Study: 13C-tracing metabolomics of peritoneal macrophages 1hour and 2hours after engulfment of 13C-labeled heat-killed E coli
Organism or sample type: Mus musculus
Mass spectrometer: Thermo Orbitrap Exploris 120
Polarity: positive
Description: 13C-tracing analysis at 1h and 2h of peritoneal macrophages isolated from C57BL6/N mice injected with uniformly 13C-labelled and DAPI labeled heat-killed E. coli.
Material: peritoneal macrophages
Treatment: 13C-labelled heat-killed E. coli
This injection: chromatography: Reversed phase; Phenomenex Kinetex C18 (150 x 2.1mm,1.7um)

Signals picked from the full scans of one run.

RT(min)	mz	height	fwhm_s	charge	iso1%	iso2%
3.04	740.557	1.4e5	2	1	66	-
3.04	193.145	1.4e5	4	-	-	-
3.04	235.167	1.4e5	3	-	-	-
3.04	728.521	1.3e5	2	1	50	-
3.04	191.129	1.3e5	3	-	-	-
3.04	233.151	1.2e5	4	-	-	-
3.04	798.542	1.1e5	4	1	48	-
3.04	210.171	1.1e5	3	-	-	-
3.04	165.077	1.0e5	3	-	-	-
3.04	221.151	1.0e5	4	-	-	-
3.04	183.160	9.1e4	5	-	-	-
3.04	154.117	7.7e4	4	-	-	-
3.04	814.536	7.6e4	15	1	54	-
3.04	840.589	7.4e4	2	1	71	-
3.04	222.171	7.1e4	6	-	-	-
3.04	626.484	7.1e4	1	-	-	-
3.04	119.082	6.8e4	3	-	-	-
3.04	544.337	6.7e4	2	-	-	-
3.04	848.539	6.7e4	3	1	75	-
3.04	89.955	6.4e4	1	-	-	-
3.04	398.174	6.1e4	8	-	-	-
3.04	842.603	6.0e4	1	-	-	-
3.04	164.101	6.0e4	13	-	-	-
3.04	532.338	6.0e4	2	-	-	-
3.04	502.327	6.0e4	1	-	-	-
3.04	156.150	5.9e4	4	-	-	-
3.04	171.160	5.8e4	4	-	-	-
3.04	229.120	5.8e4	12	-	-	-
3.04	778.537	5.7e4	2	-	-	-
3.04	89.619	5.6e4	1	-	-	-
3.05	814.573	2.1e5	2	1	47	-
3.05	520.509	1.6e5	7	1	44	-
3.05	782.061	1.1e5	12	-	-	-
3.05	798.622	9.2e4	2	-	-	-
3.05	840.526	5.8e4	2	-	-	-
3.05	301.075	1.1e5	4	-	-	-
3.05	195.160	8.4e4	4	-	-	-
3.05	582.458	7.1e4	2	-	-	-
3.05	169.108	6.7e4	6	-	-	-
3.06	407.436	3.0e5	7	-	-	-
3.06	557.413	7.9e4	3	2	55	-
3.06	135.079	7.8e4	4	-	-	-
3.06	79.029	6.7e4	22	-	-	-
3.06	177.077	6.3e4	7	-	-	-
3.06	124.051	6.3e4	4	-	-	-
3.06	134.071	6.1e4	6	-	-	-
3.06	559.891	5.7e4	2	-	-	-
3.06	163.098	6.9e5	1	-	-	-
3.06	123.079	5.7e5	3	-	-	-
3.06	136.087	3.1e5	3	-	-	-
3.06	161.082	2.8e5	1	-	-	-
3.06	179.093	2.6e5	1	-	-	-
3.06	125.090	2.2e5	3	-	-	-
3.06	178.109	2.1e5	4	-	-	-
3.06	181.145	2.0e5	4	-	-	-
3.06	176.093	1.4e5	2	-	-	-
3.06	120.056	1.3e5	6	-	-	-
3.06	148.087	1.2e5	2	-	-	-
3.06	164.118	1.1e5	5	-	-	-
3.06	82.048	9.8e4	4	-	-	-
3.06	152.082	9.6e4	4	-	-	-
3.06	166.097	9.5e4	5	-	-	-
3.06	154.097	9.3e4	5	-	-	-
3.06	96.056	7.6e4	6	-	-	-
3.06	328.321	7.1e4	2	-	-	-
3.06	777.563	5.7e4	27	-	-	-
3.07	535.400	1.2e5	2	2	49	-
3.07	112.520	1.1e5	2	-	-	-
3.07	696.526	8.2e4	2	-	-	-
3.07	768.591	6.6e4	14	-	-	-
3.07	543.387	5.6e4	1	-	-	-
3.07	344.262	2.9e5	3	1	20	-
3.07	100.112	1.5e5	97	-	-	-
3.07	217.105	5.5e4	53	-	-	-
3.07	510.356	5.4e4	9	-	-	-
3.08	553.725	7.2e4	2	-	-	-
3.08	499.361	6.7e4	1	-	-	-
3.08	537.878	6.3e4	3	-	-	-
3.08	539.050	9.8e4	1	-	-	-
3.08	513.387	9.7e4	2	2	71	-
3.09	334.310	2.1e5	2	1	27	-
3.09	652.500	1.3e5	2	-	-	-
3.09	540.701	1.0e5	2	3	58	-
3.09	408.439	8.1e4	7	-	-	-
3.09	455.334	7.3e4	1	-	-	-
3.09	800.060	6.0e4	1	-	-	-
3.09	515.865	6.0e4	2	-	-	-
3.09	112.520	1.3e5	2	-	-	-
3.09	114.128	1.3e5	89	-	-	-
3.10	524.374	9.4e4	2	3	108	-
3.10	777.544	8.8e4	2	2	135	-
3.10	526.026	9.6e4	2	3	86	-
3.10	608.474	7.8e4	2	-	-	-
3.10	493.852	5.5e4	3	-	-	-
3.11	112.520	1.1e5	1	-	-	-
3.11	640.195	7.0e4	5	-	-	-
3.11	758.009	9.2e4	2	2	82	-
3.11	491.374	8.9e4	2	2	54	-
3.11	784.586	4.8e5	31	-	-	-
3.11	511.350	7.4e4	2	3	100	-
